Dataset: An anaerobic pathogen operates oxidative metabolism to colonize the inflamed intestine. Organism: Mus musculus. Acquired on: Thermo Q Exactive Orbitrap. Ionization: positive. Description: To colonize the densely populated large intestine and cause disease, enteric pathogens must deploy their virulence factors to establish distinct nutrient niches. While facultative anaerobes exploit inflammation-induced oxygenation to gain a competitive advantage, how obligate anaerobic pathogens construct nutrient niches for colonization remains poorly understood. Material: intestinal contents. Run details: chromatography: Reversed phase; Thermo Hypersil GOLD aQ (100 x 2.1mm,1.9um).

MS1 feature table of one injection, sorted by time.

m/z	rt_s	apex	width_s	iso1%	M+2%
219.0977	65	3.7e6	4	-	-
171.0765	65	2.1e6	2	-	-
143.0817	65	1.6e6	3	-	-
145.0496	65	1.3e6	4	-	-
203.6098	65	1.3e6	3	-	-
217.0820	65	9.8e5	3	-	-
70.0652	65	8.7e6	3	-	-
191.1027	65	4.7e6	4	-	-
246.0609	65	2.1e6	5	-	-
231.1340	65	1.5e6	2	-	-
220.0817	65	1.5e6	6	-	-
322.1245	65	1.4e6	6	-	-
379.1459	65	1.2e6	5	-	-
272.1348	65	1.0e6	3	-	-
211.0714	65	8.3e5	3	-	-
337.1604	66	7.2e6	2	16	-
330.1394	66	3.8e6	3	14	-
186.0762	66	3.7e6	3	-	-
313.1141	66	1.8e6	3	-	-
201.0871	66	1.6e6	3	-	-
547.1983	66	1.3e6	4	-	-
311.1165	66	1.2e6	3	-	-
291.1299	66	1.2e6	3	-	-
384.1500	66	1.2e6	4	-	-
159.0514	66	1.1e6	3	-	-
342.1772	66	1.0e6	3	-	-
238.0922	66	1.0e6	4	-	-
425.1766	66	9.5e5	3	-	-
484.1775	66	9.5e5	2	-	-
176.0919	66	8.6e6	3	8	-
314.1094	66	6.8e6	3	14	-
238.0380	66	3.3e6	5	-	-
236.1493	66	3.2e6	3	-	-
230.0959	66	3.0e6	3	-	-
264.0714	66	2.6e6	6	-	-
406.1569	66	2.5e6	4	-	-
508.2252	66	1.8e6	3	-	-
228.0503	66	1.7e6	5	-	-
487.1783	66	1.6e6	2	-	-
361.2080	66	1.6e6	7	-	-
173.0922	66	1.6e6	3	-	-
150.0776	66	1.5e6	2	-	-
318.1296	66	1.5e6	5	-	-
200.1395	66	1.4e6	2	-	-
442.1919	66	1.4e6	3	-	-
190.1438	66	1.3e6	2	-	-
373.1717	66	1.3e6	4	-	-
436.1674	66	1.2e6	4	-	-
464.1624	66	1.2e6	5	-	-
357.1516	66	1.1e6	2	-	-
346.1973	66	9.2e5	2	-	-
505.1887	66	8.8e5	4	-	-
259.0926	66	8.4e5	2	-	-
662.2250	66	8.2e5	2	-	-
112.0505	66	8.7e6	2	-	-
349.1353	66	8.5e6	7	15	-
131.1180	66	7.5e6	2	-	-
138.0551	66	6.0e6	4	-	-
140.0707	66	4.0e6	2	-	-
217.1184	66	2.9e6	2	-	-
160.0969	66	2.8e6	4	-	-
448.1670	66	2.7e6	6	-	-
450.2082	66	2.4e6	2	-	-
305.1454	66	1.6e6	3	-	-
364.0985	66	1.6e6	5	-	-
188.1213	66	1.5e6	3	-	-
472.2038	66	1.5e6	2	-	-
114.0913	66	1.3e6	3	-	-
426.1718	66	1.0e6	4	-	-
460.2025	66	2.8e6	2	-	-
434.1518	67	3.3e6	5	18	-
302.0982	67	1.6e6	9	-	-
375.2350	67	1.6e6	3	-	-
381.1505	67	1.0e6	5	-	-
380.1664	67	8.8e5	2	-	-
144.1020	67	4.3e6	3	-	-
264.0907	67	2.6e6	4	-	-
83.0496	67	2.1e6	2	-	-
242.1136	67	1.9e6	6	-	-
176.1282	67	1.7e6	3	-	-
427.1924	67	1.7e6	2	-	-
187.6236	67	1.3e6	3	-	-
154.0500	67	1.2e6	3	-	-
330.1169	67	1.2e6	5	-	-
344.1558	67	1.1e6	7	-	-
430.1927	67	1.1e6	4	-	-
437.1879	67	9.4e5	2	-	-
448.2037	67	8.9e5	6	-	-
256.0815	67	8.7e6	3	12	-
383.2288	67	2.0e6	2	23	-
216.0980	67	2.0e6	5	-	-
255.1451	67	1.8e6	2	-	-
124.0393	67	1.7e6	3	-	-
338.1821	67	1.6e6	3	-	-
170.0925	67	1.3e6	3	-	-
418.2660	67	1.3e6	3	-	-
379.1822	67	1.2e6	3	-	-
256.0928	67	1.2e6	4	-	-
204.0326	67	1.1e6	3	-	-
374.2398	67	1.1e6	3	-	-
147.1129	67	3.1e6	4	-	-
82.0656	67	1.0e6	2	-	-
565.2465	67	9.9e5	2	-	-
212.1030	68	3.6e6	4	12	-
187.0714	68	2.5e6	3	-	-
209.6367	68	1.6e6	3	20	-
86.0969	68	1.4e6	4	-	-
230.0772	68	1.1e6	3	-	-
192.1182	68	9.2e5	2	-	-
361.1826	68	9.2e6	2	12	-
286.1397	68	7.3e6	5	13	-
277.1031	68	3.4e6	5	-	-
152.0568	68	3.2e6	2	-	-
245.0769	68	2.7e6	3	-	-
136.0619	68	1.6e6	2	-	-
330.0931	68	1.5e6	3	-	-
496.1778	68	1.4e6	2	-	-
184.0606	68	1.3e6	4	-	-
360.1036	68	1.2e6	3	-	-
392.1490	68	1.0e6	5	-	-
300.1289	68	9.8e5	6	-	-
128.0706	68	6.9e6	3	6	-
184.0718	68	6.0e6	3	8	-
154.0976	68	5.4e6	2	9	-
305.1343	68	4.4e6	3	13	-
407.1408	68	4.2e6	5	-	-
336.1400	68	2.7e6	4	15	-
370.1357	68	2.2e6	3	-	-
278.1234	68	2.1e6	4	-	-
435.1359	68	1.4e6	5	-	-
158.0925	68	1.2e6	3	-	-
269.1608	68	1.2e6	3	-	-
259.1038	68	1.2e6	4	-	-
241.1295	68	1.0e6	3	-	-
345.1041	68	9.6e5	3	-	-
222.0874	68	9.3e5	3	-	-
268.1039	68	8.8e5	2	-	-
312.0826	68	8.7e5	3	-	-
465.1466	68	8.4e5	5	-	-
260.1969	68	8.0e6	4	13	-
332.1563	68	6.5e6	2	12	14
130.6022	68	4.8e6	4	-	-
307.1499	68	3.6e6	3	12	-
228.0979	68	3.1e6	3	-	-
333.1404	68	2.5e6	8	19	-
141.0659	69	3.9e6	2	-	-
246.1813	69	3.0e6	2	-	-
432.1720	69	2.9e6	3	16	-
374.2034	69	2.0e6	2	20	-
564.2137	69	1.3e6	3	-	-
252.1707	69	1.3e6	2	-	-
493.1413	69	1.1e6	4	-	-
113.0708	69	9.6e5	2	-	-
455.1882	69	8.3e5	3	-	-
83.0609	69	8.3e5	5	-	-
520.1886	69	2.7e6	3	-	-
282.1196	69	2.2e6	2	-	-
217.1297	69	6.5e6	2	9	-
190.1075	69	2.8e6	4	-	-
173.1286	69	1.9e6	2	-	-
228.1456	69	1.4e6	2	-	-
306.1296	70	6.8e6	2	10	-
348.1765	70	3.4e6	2	14	-
255.1339	70	3.1e6	2	-	-
277.1394	70	3.0e6	3	-	-
309.1292	70	2.2e6	3	-	-
246.1449	70	1.9e6	2	-	-
368.1554	70	1.5e6	3	-	-
506.1729	70	1.5e6	6	-	-
358.1355	70	1.2e6	8	-	-
160.1333	70	1.2e6	2	-	-
386.1657	70	1.2e6	3	-	-
121.0396	70	1.0e6	2	-	-
314.1444	70	9.2e5	6	-	-
146.0925	70	7.8e6	2	6	-
308.1703	70	7.2e6	2	13	-
186.0875	70	6.5e6	3	7	-
507.1571	70	6.0e6	2	23	-
421.1564	70	5.6e6	2	14	-
391.1458	70	5.2e6	8	-	-
364.1349	70	4.2e6	3	15	-
363.1509	70	3.6e6	3	16	-
478.1780	70	3.2e6	3	18	-
102.0915	70	3.1e6	5	-	-
146.1176	70	2.9e6	2	-	-
288.2030	70	2.8e6	2	-	-
331.1611	70	2.6e6	2	-	-
462.1830	70	2.5e6	2	16	-
405.1615	70	2.3e6	3	-	-
359.1924	70	2.0e6	2	-	-
144.6053	70	2.0e6	2	-	-
393.1615	70	1.8e6	3	19	-
260.1606	70	1.6e6	2	-	-
343.1612	70	1.5e6	2	-	-
420.1724	70	1.5e6	6	-	-
168.0656	70	1.3e6	4	-	-
274.1873	70	1.3e6	2	-	-
203.1392	70	1.2e6	2	-	-
345.1769	70	1.2e6	2	-	-
347.1561	70	1.1e6	5	-	-
